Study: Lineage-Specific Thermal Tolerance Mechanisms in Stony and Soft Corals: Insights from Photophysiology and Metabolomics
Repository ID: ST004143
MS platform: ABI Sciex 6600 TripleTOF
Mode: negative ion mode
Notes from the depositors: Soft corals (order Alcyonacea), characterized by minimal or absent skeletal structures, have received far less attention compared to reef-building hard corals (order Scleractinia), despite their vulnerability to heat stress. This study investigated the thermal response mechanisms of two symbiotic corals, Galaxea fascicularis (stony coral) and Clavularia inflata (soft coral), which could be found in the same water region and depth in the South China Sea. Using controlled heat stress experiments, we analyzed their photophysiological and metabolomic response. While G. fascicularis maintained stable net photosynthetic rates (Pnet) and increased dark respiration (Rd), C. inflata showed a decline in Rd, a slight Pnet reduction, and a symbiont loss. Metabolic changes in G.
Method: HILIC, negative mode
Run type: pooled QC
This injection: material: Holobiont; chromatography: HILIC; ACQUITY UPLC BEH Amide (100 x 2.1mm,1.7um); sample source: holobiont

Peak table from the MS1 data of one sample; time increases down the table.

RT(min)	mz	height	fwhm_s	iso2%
3.42	399.260	1.0e4	4	-
3.42	689.347	9.9e3	4	29
3.42	972.624	7.9e3	4	14
3.42	796.373	6.1e3	3	30
3.42	975.602	4.1e3	4	-
3.42	168.033	2.9e3	4	-
3.43	108.020	6.1e3	6	-
3.43	821.379	2.6e3	4	34
3.45	671.327	3.1e4	8	-
3.45	731.349	2.8e4	8	-
3.45	755.334	1.3e4	4	29
3.45	672.408	1.1e4	4	-
3.45	707.304	1.0e4	4	-
3.45	345.035	8.6e3	49	-
3.45	762.353	7.1e3	4	16
3.45	831.331	6.8e3	4	-
3.45	771.311	6.2e3	4	-
3.45	815.361	4.8e3	4	25
3.45	719.347	3.3e3	4	-
3.45	457.145	3.0e3	7	-
3.45	231.020	2.2e3	5	-
3.45	825.377	2.2e3	3	-
3.46	229.082	3.8e4	3	-
3.46	711.374	2.4e4	4	-
3.46	651.358	1.9e4	4	-
3.46	759.379	1.4e4	4	19
3.46	714.355	1.3e4	4	-
3.46	699.358	1.2e4	4	11
3.46	173.012	7.4e3	58	-
3.46	687.337	6.9e3	4	-
3.46	202.071	6.2e3	3	-
3.46	375.994	4.5e3	48	-
3.46	170.045	3.6e3	3	-
3.46	917.395	2.6e3	2	-
3.46	853.302	2.5e3	5	-
3.46	275.088	2.4e3	3	-
3.46	267.072	2.4e3	8	-
3.46	512.336	2.2e3	4	-
3.47	216.033	1.1e4	3	-
3.47	199.055	2.4e3	3	-
3.48	649.341	6.9e3	5	-
3.49	241.082	1.2e4	4	-
3.49	304.049	8.5e3	4	-
3.49	214.072	6.4e3	4	-
3.49	318.999	3.9e3	47	-
3.49	465.208	2.9e3	3	-
3.49	584.390	2.2e3	3	-
3.50	203.023	3.4e4	59	-
3.50	647.327	2.0e4	4	-
3.50	685.360	6.7e3	3	-
3.50	714.398	5.6e3	3	-
3.50	625.343	5.4e3	4	-
3.50	302.027	4.8e3	49	-
3.50	683.305	4.7e3	4	37
3.50	308.150	3.5e3	7	-
3.50	230.067	3.4e3	2	-
3.50	238.990	2.5e3	36	-
3.51	707.347	2.9e4	5	-
3.51	191.056	8.2e3	3	-
3.51	514.323	6.2e3	5	-
3.52	705.334	2.9e3	4	-
3.52	484.307	2.7e3	5	-
3.53	349.151	4.4e3	8	-
3.53	532.980	3.3e3	35	-
3.53	223.028	2.6e3	22	-
3.54	485.260	1.4e4	5	4
3.54	360.016	1.3e4	49	-
3.54	361.013	1.1e4	48	-
3.54	224.104	6.8e3	8	-
3.54	250.039	3.1e3	6	-
3.54	474.992	3.1e3	35	-
3.54	645.311	2.7e3	5	-
3.54	376.991	2.2e3	25	-
3.55	374.992	3.6e4	50	-
3.55	231.062	2.6e4	3	-
3.55	394.161	1.2e4	5	-
3.55	344.038	9.9e3	44	-
3.55	517.002	7.4e3	36	20
3.55	157.035	5.2e3	50	-
3.55	378.992	3.2e3	48	-
3.55	362.072	2.5e3	4	-
3.56	220.995	9.1e3	50	-
3.56	196.028	8.0e3	3	-
3.56	556.360	2.3e3	4	-
3.58	280.049	8.9e3	4	-
3.58	254.078	4.6e3	6	-
3.60	790.522	4.9e3	4	-
3.61	261.028	3.0e4	3	7
3.61	218.006	2.3e4	58	-
3.61	219.005	8.3e3	51	-
3.61	301.092	4.0e3	10	-
3.61	394.981	2.2e3	36	-
3.62	182.049	1.1e4	5	7
3.62	550.195	2.8e3	5	-
3.62	934.494	2.3e3	3	-
3.62	858.504	2.2e3	4	-
3.64	202.988	3.9e3	4	-
3.65	187.009	4.2e3	4	-
3.65	344.999	3.1e3	4	-
3.65	360.979	2.4e3	3	-
3.66	136.076	7.6e3	4	-
3.66	451.193	5.1e3	3	-
3.66	150.042	3.7e3	5	-
3.66	312.075	2.5e3	3	-
3.66	408.187	2.5e3	3	-
3.67	317.003	1.3e4	50	-
3.67	129.019	1.2e4	3	-
3.67	174.016	5.4e3	4	-
3.67	293.013	2.5e3	3	-
3.67	119.017	2.3e3	32	-
3.68	654.289	2.9e3	6	-
3.69	238.039	4.2e3	4	-
3.69	565.324	3.2e3	4	-
3.69	670.267	2.9e3	10	-
3.70	557.329	3.0e4	5	7
3.70	687.321	6.5e3	4	-
3.70	570.281	3.0e3	5	-
3.70	371.229	2.2e3	15	-
3.71	705.333	8.1e3	4	19
3.71	729.310	2.3e3	3	-
3.73	292.126	9.4e3	3	-
3.73	155.094	7.5e3	3	-
3.73	355.121	3.2e3	3	-
3.73	318.005	2.8e3	48	-
3.74	61.989	2.9e4	67	-
3.74	643.288	2.5e4	4	26
3.74	280.049	1.1e4	3	8
3.74	332.981	8.1e3	49	-
3.74	183.088	2.3e3	3	-
3.74	261.124	2.3e3	4	-
3.76	792.502	8.0e3	4	13
3.77	715.262	2.7e3	3	-
3.77	156.982	2.4e3	50	-
3.78	599.318	4.8e3	4	-
3.78	216.033	2.4e3	7	-
3.79	552.327	7.4e3	5	8
3.79	234.043	4.7e3	7	-
3.80	550.312	6.9e3	5	-
3.80	1131.629	2.7e3	4	-
3.80	1137.673	2.5e3	4	-
3.80	568.265	2.4e3	4	-
3.80	1139.685	2.3e3	4	-
3.81	447.222	2.3e3	7	-
3.82	1051.640	1.8e4	3	23
3.82	236.066	7.4e3	3	-
3.82	1049.624	4.7e3	3	-
3.82	1114.659	4.2e3	3	-
3.82	303.065	3.2e3	7	-
3.82	229.050	3.0e3	6	-
3.82	691.354	2.5e3	4	-
3.83	1111.660	2.6e4	3	25
3.83	228.065	1.3e4	4	-
3.83	264.969	6.3e3	5	-
3.83	1109.644	5.9e3	4	-
3.83	368.086	4.8e3	5	20
3.83	622.265	4.8e3	4	-
3.83	606.287	4.1e3	5	23
3.83	562.179	3.7e3	4	-
3.83	560.196	3.7e3	4	-
3.83	304.052	3.2e3	5	-
3.83	265.049	3.2e3	5	-
3.83	147.029	3.0e3	6	-
3.83	79.957	2.9e3	5	-
3.83	1081.794	2.8e3	3	-
3.83	729.239	2.3e3	4	-
3.83	546.279	2.2e3	6	-
3.83	384.064	2.2e3	3	-
3.84	182.049	3.9e4	6	5
3.84	647.318	3.6e4	3	8
3.84	166.053	1.3e4	6	-
3.84	431.230	8.9e3	4	-
3.84	136.991	6.7e3	6	-
3.84	627.349	6.5e3	4	-
3.84	106.980	5.4e3	6	-
3.84	387.224	4.9e3	6	-
3.84	689.336	4.6e3	4	-
3.84	196.062	4.5e3	6	-
3.84	606.283	4.3e3	7	22
3.84	242.077	3.5e3	7	-
3.84	257.061	3.0e3	6	-
3.84	274.042	2.7e3	6	-
3.85	522.282	3.0e4	4	-
3.85	1085.645	1.7e4	3	22
3.85	159.014	6.9e3	66	-
3.85	601.353	6.7e3	4	-
3.85	141.016	6.6e3	50	-
3.85	338.076	3.1e3	6	-
3.85	294.980	2.9e3	8	-
3.86	643.287	2.3e4	3	21
3.86	1025.625	1.6e4	3	16
3.86	619.310	1.2e4	4	15
3.86	1083.629	1.1e4	3	-
3.86	1023.608	9.3e3	3	-
3.86	259.059	3.9e3	6	-
3.86	613.325	3.1e3	3	-
3.86	1088.619	2.3e3	4	-
3.87	628.365	3.9e4	4	6
3.87	510.318	9.6e3	4	6
3.87	555.350	3.2e3	4	-
3.87	200.056	2.3e3	7	-
3.89	413.103	1.9e4	3	-
3.89	508.303	9.8e3	4	-
3.89	386.084	4.7e3	3	-
3.89	681.311	4.2e3	3	-
3.89	757.309	3.5e3	3	-
3.92	548.297	1.6e4	4	-
3.92	597.303	1.4e4	4	-
3.93	482.286	3.4e3	4	-
3.94	828.482	4.9e3	4	10
3.95	274.993	3.4e3	13	-
3.95	989.679	3.3e3	3	23
3.96	571.288	7.7e3	3	-
3.96	240.062	2.8e3	8	-
3.98	705.333	7.5e3	6	11
3.98	711.441	4.4e3	4	-
3.99	401.240	9.6e3	4	-
3.99	290.971	2.5e3	12	-
4.00	215.114	8.6e3	3	-
4.00	151.015	4.6e3	3	-
4.01	712.328	4.5e3	5	11
4.01	195.004	2.8e3	3	-
4.01	107.025	2.1e3	3	-
4.04	259.013	2.2e4	3	9
4.04	268.997	8.1e3	3	-
4.04	333.049	5.6e3	3	-
4.04	241.082	2.2e3	3	-
4.05	488.271	1.3e4	3	-
4.05	231.120	1.3e4	3	-
4.05	124.983	8.8e3	3	-
4.05	424.121	6.4e3	3	-
4.05	228.146	6.1e3	3	-
4.05	421.208	3.2e3	3	-
4.05	472.276	2.8e3	3	-
4.06	657.356	3.2e4	2	-
4.06	594.362	8.3e3	2	-
4.06	337.905	3.9e3	5	-
4.06	217.044	3.9e3	3	11
4.06	371.229	3.8e3	4	-
4.06	147.030	3.3e3	3	-
4.06	215.067	2.3e3	3	-
4.06	357.214	2.3e3	3	-
4.07	604.287	2.6e3	10	-
4.08	283.078	1.9e4	6	-
4.10	194.905	3.0e3	4	-
4.10	220.082	3.8e3	7	-
4.11	249.975	1.4e4	80	-
4.11	256.059	1.1e4	6	37
4.11	431.229	3.4e3	4	-
4.16	1097.790	2.3e3	3	16
4.22	284.172	4.1e4	4	-
4.22	344.193	1.0e4	4	-
4.22	713.307	3.1e3	4	-
4.23	299.005	3.0e3	12	-
4.23	347.167	2.7e3	4	-
4.23	332.146	2.6e3	5	-
4.24	532.980	2.9e3	10	-
4.24	346.036	2.2e3	10	-
4.25	517.002	5.5e3	10	-
4.25	474.992	2.6e3	10	-
4.25	322.060	2.3e3	9	-
4.26	378.988	2.7e3	10	-
4.27	332.981	8.2e3	12	-
4.27	462.232	2.2e3	7	-
4.28	76.970	4.2e3	55	-
4.28	501.025	3.5e3	10	-
4.30	174.992	2.1e4	66	3
4.30	301.026	1.1e4	11	-
4.30	372.176	7.2e3	5	-
4.30	302.027	4.0e3	12	-
4.30	274.993	3.1e3	14	-
4.30	746.410	2.2e3	3	-
4.31	374.992	3.4e4	11	-
4.31	288.076	2.7e4	5	3
4.31	272.098	2.0e4	6	18
4.31	343.036	1.9e4	11	36
4.31	317.003	1.2e4	12	30
4.31	430.087	7.2e3	5	-
4.31	446.064	5.9e3	5	-
4.31	246.065	4.8e3	6	-
4.31	212.085	3.9e3	5	-
4.31	303.024	3.8e3	10	-
4.31	259.014	3.6e3	9	-
4.31	283.028	3.5e3	12	26
4.31	241.082	2.9e3	10	-
4.31	459.014	2.7e3	10	-
4.31	388.077	2.6e3	5	31
4.31	414.109	2.2e3	6	-
4.31	404.053	2.2e3	4	-
4.32	383.102	4.9e3	9	-
4.33	218.103	3.2e4	5	2
4.33	157.061	1.2e4	3	-
4.33	184.072	1.0e4	3	-
4.33	444.244	6.1e3	4	-
4.33	442.265	4.3e3	3	-
4.33	179.056	3.6e3	3	-
4.33	147.044	2.9e3	9	-
4.33	357.213	2.8e3	3	-
4.33	508.148	2.6e3	10	-
4.33	113.072	2.4e3	3	-
4.34	164.071	2.7e4	7	-
4.34	227.139	3.8e3	10	-
4.34	233.154	2.3e3	99	-
4.35	247.166	2.4e4	6	-
4.35	283.164	4.2e3	7	-
4.35	116.071	3.5e3	7	-
4.35	60.017	3.4e3	164	-
4.35	129.681	2.3e3	7	-
4.36	102.056	9.4e3	6	-
4.37	1112.722	2.9e4	2	45
4.37	763.474	2.0e4	4	6
4.37	410.249	1.3e4	4	-
4.37	646.391	1.0e4	4	-
4.37	529.307	9.6e3	6	-
4.37	178.071	7.5e3	7	-
4.37	919.476	6.9e3	4	27
4.37	802.398	6.4e3	5	18
4.37	903.498	5.3e3	4	22
4.37	1036.554	4.9e3	3	32
4.37	685.318	4.9e3	6	-
4.37	1153.635	4.2e3	3	-
4.37	318.104	4.2e3	7	-
4.37	334.081	4.0e3	6	-
4.37	786.419	4.0e3	5	20
4.37	1115.708	3.9e3	4	-
4.37	295.151	3.9e3	6	-
4.37	552.261	3.8e3	5	-
4.37	568.238	3.3e3	6	-
4.37	669.339	3.3e3	4	20
4.37	1137.655	3.0e3	4	32
4.37	1020.576	3.0e3	4	39
4.38	518.260	1.5e4	4	5
4.38	132.092	3.0e3	7	-
4.39	597.324	5.1e3	3	-
4.40	513.302	3.3e3	4	-
4.41	598.351	5.3e3	4	-
4.43	351.177	2.5e4	4	4
4.43	220.082	9.6e3	6	-
4.43	428.249	6.2e3	6	-
4.43	387.223	5.6e3	4	-
4.43	715.399	4.7e3	3	-
4.44	240.062	7.9e3	6	-
4.44	319.109	4.1e3	5	-
4.44	399.223	4.1e3	5	-
4.44	414.236	3.3e3	6	-
4.44	119.034	3.2e3	8	-
4.45	231.098	8.9e3	4	-
4.45	211.029	8.4e3	6	-
4.45	305.018	7.5e3	5	-
4.45	226.082	5.9e3	6	-
4.45	177.040	3.3e3	6	-
4.45	242.150	3.2e3	4	-
4.45	187.072	3.1e3	8	-
4.45	385.161	2.2e3	4	-
4.46	288.076	1.7e4	8	3
4.46	161.045	8.8e3	4	-
4.46	310.176	6.7e3	3	-
4.46	146.045	5.2e3	4	-
4.46	273.100	3.7e3	8	-
4.46	515.281	3.0e3	4	-
4.46	253.059	3.0e3	4	-
4.46	514.250	2.9e3	4	-
4.46	458.260	2.7e3	12	-
4.47	430.087	5.6e3	6	19
4.47	222.098	4.8e3	4	-
4.47	246.065	4.0e3	6	-
4.47	515.158	3.8e3	7	-
4.47	455.138	3.5e3	6	-
4.47	441.015	2.8e3	13	-
4.47	376.992	2.8e3	12	-
4.47	626.350	2.5e3	3	-
4.47	188.056	2.2e3	4	-
4.47	215.067	2.1e3	4	-
4.48	343.036	2.4e4	16	35
4.48	220.995	1.0e4	22	-
4.48	159.014	8.7e3	60	-
4.48	517.001	8.3e3	13	23
4.48	256.059	8.2e3	4	39
4.48	173.012	7.8e3	23	-
4.48	501.024	5.5e3	12	44
4.48	319.000	4.2e3	17	-
4.48	446.065	4.2e3	8	-
4.48	303.024	4.1e3	6	-
4.48	274.097	2.3e3	9	-
4.50	283.078	5.1e3	3	-
4.50	456.992	2.2e3	11	-
4.51	174.992	2.6e4	39	-
4.51	317.003	1.5e4	20	-
4.51	301.026	1.3e4	18	-
4.51	332.981	1.0e4	17	-
4.51	236.992	9.0e3	27	-
4.51	157.035	5.5e3	23	-
4.51	302.026	4.7e3	5	-
4.51	303.024	4.1e3	20	-
4.51	532.979	4.1e3	12	-
4.51	299.005	3.6e3	18	-
4.51	378.988	3.3e3	13	-
4.51	474.991	3.3e3	13	-
4.51	315.039	2.4e3	7	-
4.51	596.374	2.3e3	3	-
4.51	416.110	2.2e3	4	-
